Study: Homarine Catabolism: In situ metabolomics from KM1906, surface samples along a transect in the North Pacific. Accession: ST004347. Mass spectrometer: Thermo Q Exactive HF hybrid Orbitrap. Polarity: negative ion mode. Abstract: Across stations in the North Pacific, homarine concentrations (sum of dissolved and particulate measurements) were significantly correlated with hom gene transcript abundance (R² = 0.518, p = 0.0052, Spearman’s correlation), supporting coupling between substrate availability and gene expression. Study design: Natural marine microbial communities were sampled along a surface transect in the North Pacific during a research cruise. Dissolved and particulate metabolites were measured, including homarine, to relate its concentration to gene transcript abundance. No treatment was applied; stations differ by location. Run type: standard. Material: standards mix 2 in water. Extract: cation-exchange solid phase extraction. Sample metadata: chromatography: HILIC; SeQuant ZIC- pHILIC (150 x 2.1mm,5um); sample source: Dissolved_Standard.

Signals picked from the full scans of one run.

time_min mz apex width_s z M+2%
6.61 111.055 1.6e5 4 - -
6.63 221.154 8.2e4 12 - -
6.63 127.075 7.2e4 4 - -
6.63 253.217 6.9e4 13 - -
6.64 350.027 1.8e5 29 - -
6.64 117.055 1.1e5 7 - -
6.64 100.970 9.7e4 8 - -
6.67 129.018 1.2e5 61 - -
6.67 392.030 1.1e5 16 - -
6.67 271.228 1.0e5 8 - -
6.69 101.042 1.6e5 21 - -
6.69 227.057 1.0e5 5 - -
6.72 115.039 1.7e5 131 - -
6.75 96.976 2.4e5 23 - -
6.75 101.005 1.7e5 19 - -
6.75 224.916 1.0e5 11 - -
6.75 127.075 7.5e4 6 - -
6.75 127.896 7.2e4 7 - -
6.75 147.066 6.1e4 6 - -
6.77 476.026 1.4e5 14 - -
6.77 134.035 6.2e4 7 - -
6.77 157.051 5.9e4 7 - -
6.80 174.003 1.5e5 16 - -
6.80 95.024 6.6e4 5 - -
6.81 106.980 4.1e5 24 - -
6.81 454.044 2.0e5 12 - -
6.81 249.977 1.2e5 10 - -
6.81 96.984 1.0e5 6 - -
6.81 330.051 9.6e4 26 - -
6.82 272.972 3.2e5 22 - -
6.82 125.990 1.9e5 20 - -
6.82 122.968 1.8e5 8 - -
6.82 122.975 1.7e5 28 - -
6.82 61.017 1.0e5 35 - -
6.82 215.165 9.8e4 14 - -
6.82 306.943 9.7e4 21 - -
6.84 63.999 1.2e5 24 - -
6.84 146.024 1.1e5 46 - -
6.84 209.969 9.0e4 24 - -
6.85 271.228 7.1e4 9 - -
